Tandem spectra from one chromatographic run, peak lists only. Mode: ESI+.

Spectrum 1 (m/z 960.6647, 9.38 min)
169.200  11, 239.112  6, 280.181  7
345.203  10, 349.186  6, 395.058  6
453.182  6, 464.947  7, 465.242  7
470.771  6, 477.225  8, 495.437  6
529.251  9, 546.445  10, 553.461  6
558.983  8, 624.935  7, 691.979  8
700.840  6, 751.906  6, 789.581  9
791.562  7, 794.559  6, 808.513  8
873.109  9, 957.686  18, 958.679  11
960.663  100

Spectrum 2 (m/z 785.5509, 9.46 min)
117.090  12, 162.906  10, 185.011  9
195.144  9, 233.176  7, 253.845  8
273.188  8, 302.221  9, 308.195  8
369.185  7, 403.198  8, 529.354  9
532.355  8, 602.432  10, 608.501  7
612.090  10, 623.450  13, 641.413  9
781.544  14, 782.038  16, 782.291  9
782.535  20, 782.610  17, 782.935  9
783.037  7, 783.533  9, 783.566  18
785.548  100

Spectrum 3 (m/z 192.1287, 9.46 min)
81.069  9, 100.075  5, 119.049  100
150.130  8, 162.092  9

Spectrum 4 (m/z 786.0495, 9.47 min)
191.117  9, 214.125  8, 215.144  10
230.005  8, 233.176  9, 271.864  9
329.241  8, 396.306  9, 429.278  11
442.146  8, 462.116  9, 536.379  8
559.510  8, 619.410  12, 619.485  10
638.006  9, 655.913  10, 704.012  10
741.584  9, 769.426  9, 782.027  9
782.287  14, 782.536  15, 782.791  25
783.060  19, 783.549  9, 784.023  14
786.043  100

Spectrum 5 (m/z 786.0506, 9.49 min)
101.060  6, 108.084  5, 169.195  7
186.128  8, 197.111  6, 217.912  5
233.174  6, 243.183  8, 308.242  6
310.287  6, 324.813  8, 337.101  6
337.236  9, 401.183  7, 477.838  7
487.373  6, 503.358  5, 509.062  6
623.462  6, 782.044  10, 782.274  8
782.350  8, 782.607  7, 782.947  6
783.060  9, 783.569  12, 784.339  7
786.054  100

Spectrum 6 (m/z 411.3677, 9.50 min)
80.938  5, 83.049  4, 96.088  5
111.102  5, 123.126  5, 137.088  6
148.091  5, 149.057  4, 149.096  6
149.135  5, 161.100  9, 177.068  4
181.085  7, 183.133  5, 201.948  6
209.125  6, 223.094  5, 225.155  5
255.208  5, 268.119  8, 284.110  5
327.177  6, 338.737  12, 365.322  5
378.408  5, 409.139  5, 409.270  5
411.362  100

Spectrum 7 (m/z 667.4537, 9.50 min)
81.030  9, 101.061  8, 115.079  7
117.102  8, 182.083  8, 186.130  7
194.084  7, 215.141  10, 230.120  8
251.129  7, 258.951  9, 259.767  10
313.300  6, 344.223  7, 350.159  8
366.147  7, 393.808  8, 397.266  7
415.284  9, 423.378  8, 583.381  7
620.410  9, 631.427  7, 649.691  12
664.417  8, 665.447  12, 665.560  18
667.454  100

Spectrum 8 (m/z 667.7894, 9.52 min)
134.090  5, 141.093  5, 173.118  5
185.114  9, 191.906  7, 215.147  4
216.148  5, 228.817  5, 244.166  5
281.132  4, 291.221  9, 295.321  5
296.186  4, 330.191  4, 371.235  5
408.263  5, 409.293  5, 437.998  5
451.080  5, 505.330  6, 534.336  5
555.272  5, 581.328  5, 608.388  8
665.306  7, 665.448  7, 665.516  8
667.788  100

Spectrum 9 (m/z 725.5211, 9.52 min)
123.042  43, 137.100  36, 186.126  40
190.904  44, 195.808  51, 249.181  39
285.280  37, 292.294  37, 306.245  37
313.278  36, 349.178  52, 353.219  33
388.004  31, 410.297  36, 441.317  33
495.835  32, 517.963  33, 564.639  36
583.894  32, 602.491  49, 666.996  51
667.453  33, 667.779  100, 675.434  37
699.452  32, 723.112  40, 723.275  37
723.497  43

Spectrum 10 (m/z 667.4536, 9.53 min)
99.079  5, 99.115  5, 137.057  5
149.064  6, 186.123  6, 198.100  5
209.147  7, 215.157  5, 247.825  6
266.980  6, 267.182  5, 327.135  6
372.197  5, 383.129  5, 388.235  5
462.887  5, 492.997  7, 503.324  10
527.177  5, 540.030  7, 608.427  5
642.435  5, 660.125  6, 664.460  9
665.444  7, 665.501  6, 665.818  6
667.453  100

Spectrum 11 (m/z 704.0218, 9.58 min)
82.930  10, 163.148  10, 223.094  9
235.036  9, 235.088  9, 245.151  10
253.089  10, 269.192  14, 301.185  15
333.902  14, 336.982  11, 351.221  9
353.017  8, 364.283  8, 371.256  15
383.211  8, 394.236  10, 421.309  9
429.144  15, 487.116  12, 547.466  10
593.382  8, 678.430  10, 700.800  8
700.991  12, 701.484  9, 701.524  10
704.016  100

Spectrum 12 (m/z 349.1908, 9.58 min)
162.128  5, 167.995  8, 178.985  7
215.025  5, 215.056  7, 285.115  5
291.155  7, 331.171  6, 333.198  6
345.701  6, 347.158  11, 349.186  100

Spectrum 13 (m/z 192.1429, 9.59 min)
100.077  6, 119.048  100, 120.055  5
134.067  5, 137.091  6

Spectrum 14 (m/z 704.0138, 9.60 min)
80.948  7, 101.098  7, 117.087  11
123.039  12, 175.105  9, 176.134  12
186.125  8, 190.095  7, 195.152  12
203.048  9, 227.239  14, 231.127  8
235.157  8, 296.983  8, 302.220  9
308.296  16, 378.744  12, 397.055  8
484.993  11, 496.837  8, 614.955  8
688.694  10, 700.800  13, 701.146  9
701.493  12, 701.808  11, 702.491  11
704.016  100

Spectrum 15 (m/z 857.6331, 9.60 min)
115.074  9, 137.055  8, 141.034  9
179.109  9, 223.086  8, 239.087  8
251.041  6, 346.251  9, 367.244  7
380.137  13, 389.249  8, 447.816  15
520.860  6, 545.352  8, 596.902  9
597.409  9, 599.424  6, 641.429  8
692.548  7, 803.209  8, 840.336  9
854.626  12, 854.739  12, 855.049  7
855.572  8, 855.638  7, 856.115  7
857.625  100

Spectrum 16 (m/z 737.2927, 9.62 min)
123.118  7, 199.131  8, 215.163  10
221.079  6, 271.118  7, 335.257  8
381.115  8, 402.926  7, 423.201  8
430.263  6, 451.298  8, 490.223  7
530.857  7, 569.297  7, 569.379  100
570.324  7, 570.387  34, 570.439  8
571.096  7, 571.388  16, 578.399  7
584.403  6, 617.387  6, 687.144  9
709.103  10, 733.547  18, 733.991  8
735.062  7

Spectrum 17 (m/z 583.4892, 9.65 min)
102.087  5, 113.058  6, 123.041  6
148.933  7, 181.063  5, 199.033  5
204.964  7, 225.919  5, 240.974  9
251.129  6, 294.931  5, 302.989  7
341.159  5, 353.170  6, 381.188  5
400.744  7, 448.902  5, 529.374  5
558.013  8, 559.020  5, 562.460  5
569.410  5, 581.308  7, 581.405  5
581.443  7, 581.490  6, 581.910  7
583.493  100

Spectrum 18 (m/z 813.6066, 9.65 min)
117.094  12, 123.084  14, 133.081  12
157.104  12, 173.074  11, 186.123  29
247.202  10, 277.726  12, 299.289  11
344.909  10, 475.944  11, 554.873  11
613.429  16, 619.560  12, 637.295  9
648.331  10, 656.451  10, 759.496  13
761.006  10, 797.218  11, 807.240  10
810.580  17, 811.030  10, 811.219  10
811.565  12, 811.655  13, 811.813  10
813.606  100

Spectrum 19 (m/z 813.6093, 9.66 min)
178.913  7, 214.144  10, 215.147  7
235.158  7, 244.171  10, 252.088  7
262.140  7, 284.294  8, 290.894  8
291.206  7, 310.132  9, 331.903  10
404.122  7, 416.752  8, 479.162  9
496.837  10, 540.425  9, 550.689  10
599.397  7, 642.260  7, 680.521  10
703.516  9, 733.043  7, 776.223  7
810.665  8, 811.512  7, 812.073  17
813.606  100

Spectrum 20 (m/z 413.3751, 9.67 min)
97.069  14, 109.064  16, 123.040  9
125.021  6, 136.123  5, 160.124  4
163.111  8, 209.074  9, 221.229  5
226.943  4, 244.969  6, 247.110  4
265.138  4, 274.937  5, 281.109  5
323.325  6, 347.028  4, 355.059  4
366.405  4, 388.787  5, 395.366  5
396.413  15, 411.160  5, 411.207  13
411.250  7, 411.309  9, 411.475  9
413.376  100

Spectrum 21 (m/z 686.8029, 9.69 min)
97.064  7, 115.075  20, 173.079  8
175.120  8, 183.198  10, 244.129  7
244.162  9, 257.087  14, 280.794  10
283.309  9, 300.225  13, 330.881  11
349.163  11, 397.185  7, 403.233  13
431.263  9, 542.779  11, 644.443  9
667.142  11, 683.373  13, 683.479  9
683.538  12, 683.958  9, 684.003  8
684.477  10, 684.563  10, 684.968  9
686.802  100

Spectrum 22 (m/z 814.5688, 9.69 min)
97.061  6, 117.089  11, 153.087  6
185.117  8, 229.146  15, 235.159  6
263.115  6, 267.181  6, 305.860  8
306.875  6, 380.259  12, 381.247  7
409.774  7, 413.216  8, 441.218  8
496.833  8, 518.344  8, 654.626  7
750.758  6, 777.351  6, 804.085  6
811.423  7, 811.683  7, 811.802  6
812.079  17, 812.198  8, 812.714  6
814.570  100

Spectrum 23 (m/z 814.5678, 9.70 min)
87.047  6, 101.096  6, 117.964  6
123.045  4, 186.124  7, 233.169  4
264.185  4, 299.864  5, 302.709  5
342.283  4, 345.231  4, 351.767  5
409.262  4, 446.325  4, 496.337  4
553.385  4, 645.324  5, 716.829  5
757.509  4, 758.020  4, 776.231  5
776.584  4, 777.535  4, 811.524  5
811.649  6, 812.595  10, 812.899  6
814.568  100

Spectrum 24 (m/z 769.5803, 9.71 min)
101.073  8, 157.103  8, 169.180  6
190.904  7, 191.030  6, 191.087  7
203.024  8, 253.847  7, 256.229  7
323.110  10, 389.275  7, 403.243  8
421.954  9, 434.930  7, 493.653  6
504.320  8, 554.367  7, 635.919  8
665.335  8, 737.517  9, 756.918  7
765.868  6, 767.068  13, 767.522  10
767.577  10, 767.694  7, 768.043  21
769.575  100

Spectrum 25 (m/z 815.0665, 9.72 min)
83.086  13, 115.072  14, 117.092  12
137.057  13, 164.078  16, 206.143  12
209.076  13, 260.096  15, 260.180  13
270.227  15, 273.207  14, 325.215  12
371.246  20, 387.243  15, 418.018  19
438.799  13, 467.306  12, 487.324  13
528.340  14, 545.370  13, 554.369  18
734.487  14, 795.924  13, 811.605  13
812.582  14, 813.088  12, 813.517  23
815.068  100

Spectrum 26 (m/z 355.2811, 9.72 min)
111.118  7, 142.064  6, 165.091  7
173.073  7, 217.104  7, 239.085  10
259.012  5, 315.987  9, 353.297  5
355.278  100

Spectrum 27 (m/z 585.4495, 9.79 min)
80.946  3, 82.038  2, 137.054  2
165.129  3, 169.122  2, 171.966  2
251.043  2, 270.189  2, 298.348  2
333.172  2, 349.959  2, 351.960  2
378.831  2, 396.421  2, 400.225  2
411.702  2, 417.003  4, 418.172  2
419.100  2, 419.174  2, 422.177  2
457.811  3, 529.378  3, 530.380  2
558.005  4, 582.285  2, 583.387  3
585.449  100

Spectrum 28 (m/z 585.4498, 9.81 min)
87.054  2, 90.975  2, 137.094  2
151.066  1, 155.104  1, 173.079  1
195.026  1, 204.981  2, 208.087  2
211.009  2, 217.115  2, 224.099  1
225.931  1, 249.092  2, 250.859  1
251.059  2, 286.085  2, 373.963  1
389.199  2, 395.179  2, 424.281  1
516.466  1, 530.386  1, 558.007  2
565.572  1, 582.579  2, 583.356  2
585.449  100

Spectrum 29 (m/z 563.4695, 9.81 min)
117.088  8, 138.100  7, 139.111  8
153.059  10, 181.142  6, 184.990  7
191.066  9, 191.105  17, 192.107  7
201.114  7, 209.116  100, 219.100  12
237.112  83, 253.286  6, 265.194  10
293.177  32, 294.176  21, 327.332  7
400.978  7, 450.168  7, 507.396  14
508.413  8, 509.403  7, 560.376  7
561.247  11, 561.391  21, 561.480  6
563.462  48

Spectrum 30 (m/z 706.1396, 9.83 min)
137.091  4, 176.135  6, 185.007  4
203.052  7, 207.131  4, 208.912  9
233.080  4, 237.111  4, 261.135  5
273.097  5, 290.306  7, 366.769  4
369.261  4, 377.024  5, 397.189  5
400.821  4, 445.077  4, 461.240  4
503.301  5, 506.752  5, 542.983  4
616.584  4, 702.516  4, 702.843  6
703.514  72, 704.015  100, 704.524  39
704.625  5

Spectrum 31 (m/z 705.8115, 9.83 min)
101.055  4, 163.148  4, 189.108  4
190.901  6, 193.017  3, 209.080  4
267.128  4, 267.164  5, 268.830  4
281.278  3, 284.116  3, 285.848  3
309.299  4, 324.946  4, 370.988  4
438.298  4, 444.046  4, 483.198  4
551.505  3, 585.504  3, 686.809  4
702.522  5, 702.568  5, 703.350  4
703.513  100, 703.768  6, 704.022  73
705.818  7

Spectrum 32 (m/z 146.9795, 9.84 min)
123.964  100, 132.964  5, 133.958  20
146.979  21

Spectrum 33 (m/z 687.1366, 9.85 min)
117.090  8, 186.125  7, 215.144  5
221.117  4, 229.138  4, 247.832  7
267.173  4, 277.730  4, 287.155  4
305.874  6, 306.214  3, 409.272  4
429.307  4, 503.322  4, 539.341  4
554.376  4, 663.799  4, 684.137  4
684.492  5, 685.322  5, 685.438  15
685.479  10, 685.541  5, 687.137  100

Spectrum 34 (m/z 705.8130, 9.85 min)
105.072  9, 123.032  7, 141.163  6
190.897  16, 193.072  6, 269.134  9
296.093  6, 311.178  6, 351.214  9
361.198  8, 409.271  13, 441.205  5
463.305  5, 467.805  6, 502.327  9
506.318  6, 516.333  9, 528.138  8
542.035  6, 641.420  8, 647.759  9
664.524  6, 671.359  8, 687.125  6
703.404  8, 703.510  81, 704.021  100
705.815  51

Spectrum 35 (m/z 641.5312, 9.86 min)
90.979  4, 150.066  4, 165.066  5
173.072  4, 178.141  5, 190.897  4
193.077  4, 211.096  5, 212.082  6
235.130  4, 255.939  6, 298.239  5
341.237  4, 395.391  5, 420.274  5
478.839  5, 529.293  4, 532.006  6
637.944  4, 638.347  5, 638.444  4
638.525  8, 638.970  8, 639.421  7
639.451  8, 639.514  10, 639.911  5
641.531  100

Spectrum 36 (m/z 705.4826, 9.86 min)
115.965  5, 133.081  4, 162.100  6
207.059  4, 217.059  5, 217.133  5
219.210  5, 238.982  5, 247.106  5
307.146  5, 343.140  4, 390.231  5
405.352  5, 417.259  4, 419.217  8
563.384  5, 661.456  6, 667.947  4
675.448  5, 677.445  4, 686.803  6
687.162  5, 698.473  5, 702.553  8
703.136  4, 703.516  100, 703.902  6
705.475  38

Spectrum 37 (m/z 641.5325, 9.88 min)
101.070  4, 125.056  3, 189.110  5
211.062  4, 215.033  5, 226.180  3
238.004  3, 252.226  4, 283.115  3
292.930  5, 307.151  3, 311.876  4
339.182  3, 339.868  3, 357.219  4
371.387  4, 381.188  4, 552.244  4
561.640  4, 632.116  4, 635.542  5
637.481  5, 637.962  8, 638.472  8
639.451  17, 639.515  6, 639.930  6
641.533  100

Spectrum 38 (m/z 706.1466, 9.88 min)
119.006  8, 187.150  7, 195.102  7
197.077  9, 217.088  7, 217.996  12
275.193  8, 301.172  8, 312.198  8
343.898  9, 389.242  9, 408.248  9
447.287  8, 467.311  8, 583.914  7
620.383  8, 663.236  8, 676.213  7
687.121  8, 695.714  8, 703.083  7
703.133  8, 703.519  100, 703.608  9
704.016  55, 704.512  39, 704.557  14
706.153  58

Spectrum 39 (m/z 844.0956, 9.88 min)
245.220  11, 261.132  10, 295.194  11
483.104  16, 557.491  11, 561.361  10
612.928  11, 678.478  17, 681.322  12
788.176  12, 810.747  13, 822.929  10
826.310  11, 827.259  15, 839.778  12
840.061  11, 840.344  14, 840.596  21
840.832  11, 840.903  17, 841.107  21
841.257  16, 841.575  46, 841.623  22
841.883  11, 842.242  21, 842.567  13
844.085  100

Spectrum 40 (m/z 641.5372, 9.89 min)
80.949  4, 99.042  4, 138.141  6
158.998  4, 189.966  4, 229.056  3
233.066  4, 249.156  4, 250.973  5
309.131  4, 338.052  5, 379.100  3
385.215  4, 394.012  5, 433.130  4
482.699  4, 572.899  4, 618.006  3
637.984  4, 638.428  3, 638.472  10
638.541  6, 638.948  5, 639.040  4
639.328  7, 639.519  6, 639.973  6
641.528  100

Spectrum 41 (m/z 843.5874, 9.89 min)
89.060  7, 233.041  7, 235.131  7
277.207  7, 312.823  8, 321.159  8
388.741  7, 505.848  8, 605.404  7
775.797  8, 781.369  10, 784.834  9
804.912  13, 812.524  7, 839.602  9
839.977  7, 840.069  8, 840.127  9
840.339  20, 840.571  21, 840.826  14
840.900  15, 841.069  8, 841.246  20
841.567  8, 841.650  11, 841.903  22
843.598  100

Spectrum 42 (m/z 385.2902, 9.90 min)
117.957  4, 123.044  4, 123.082  3
123.125  5, 132.969  6, 149.094  4
160.111  3, 172.035  4, 181.086  5
197.079  4, 203.004  7, 205.082  5
215.127  4, 216.120  3, 218.922  4
237.905  3, 238.204  3, 249.178  5
323.174  3, 325.197  5, 353.856  4
368.386  4, 369.384  3, 383.273  18
383.317  14, 385.295  100

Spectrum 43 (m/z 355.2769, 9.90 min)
80.939  4, 124.088  6, 138.099  8
159.115  6, 164.075  5, 209.081  6
223.080  6, 237.105  5, 272.879  5
293.207  6, 298.987  5, 313.957  5
337.232  5, 353.154  5, 353.233  5
355.281  100

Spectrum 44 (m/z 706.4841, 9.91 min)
101.094  9, 132.971  9, 137.104  7
191.029  10, 197.077  8, 243.156  8
262.246  12, 294.892  9, 301.189  11
311.144  7, 324.097  7, 331.208  7
400.825  14, 427.285  9, 433.266  8
448.542  9, 467.321  12, 520.392  8
603.420  8, 700.484  7, 702.025  11
703.260  8, 703.419  9, 703.521  73
704.020  100, 704.504  29, 704.675  7
706.479  100

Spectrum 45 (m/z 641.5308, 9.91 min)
138.907  5, 147.026  5, 163.980  5
166.105  5, 173.068  5, 193.132  6
209.078  5, 211.096  5, 240.132  5
298.009  4, 302.957  5, 370.121  5
399.036  5, 421.065  5, 474.084  5
478.271  5, 481.259  6, 508.301  5
542.811  5, 575.945  7, 582.397  5
619.978  6, 637.976  16, 638.468  19
638.509  7, 639.445  12, 639.566  15
641.530  100

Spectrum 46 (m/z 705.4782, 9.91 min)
173.078  6, 208.134  6, 233.171  8
247.161  6, 257.042  8, 266.300  8
272.176  7, 273.177  6, 279.161  6
302.185  6, 307.153  7, 330.242  6
345.148  6, 371.176  6, 386.922  6
437.286  7, 451.241  6, 467.798  6
507.236  6, 626.259  8, 632.418  6
685.742  6, 701.529  7, 701.668  9
703.168  7, 703.444  9, 703.519  100
705.479  48

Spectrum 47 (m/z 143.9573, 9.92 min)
80.940  5, 97.098  4, 114.955  6
115.964  5, 117.982  4, 121.965  100
126.972  6, 131.959  26

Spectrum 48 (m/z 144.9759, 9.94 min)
92.944  3, 121.965  100, 122.967  4
123.963  7, 131.961  49, 133.959  5

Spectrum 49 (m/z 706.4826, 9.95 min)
175.132  4, 203.057  7, 225.074  4
233.139  5, 247.828  3, 291.237  4
305.174  4, 306.206  3, 319.182  4
323.252  5, 325.218  4, 331.228  4
357.724  4, 469.137  3, 492.301  3
545.362  4, 609.399  4, 622.037  4
648.355  4, 661.847  4, 679.461  5
695.679  4, 696.562  4, 703.519  22
704.018  30, 704.157  7, 704.495  6
706.486  100

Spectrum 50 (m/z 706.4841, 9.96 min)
115.075  3, 174.067  4, 190.915  5
297.223  4, 302.207  4, 307.980  5
325.903  5, 331.732  4, 370.237  4
445.209  4, 505.351  5, 536.310  4
554.357  4, 592.488  4, 595.952  4
607.353  4, 612.909  4, 623.098  4
673.395  4, 703.513  44, 703.583  5
703.856  5, 704.012  25, 704.148  4
704.521  13, 704.831  8, 704.909  4
706.485  100

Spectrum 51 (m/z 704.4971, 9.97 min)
81.036  52, 123.055  49, 186.127  43
190.084  51, 191.104  64, 197.009  41
211.091  46, 213.114  54, 225.088  39
277.172  39, 279.275  43, 305.154  43
314.998  41, 353.745  66, 380.252  52
399.255  41, 438.780  39, 449.867  39
467.316  100, 499.202  41, 533.028  61
537.255  41, 537.398  41, 612.393  56
632.929  52, 701.654  69, 702.552  85
704.495  87
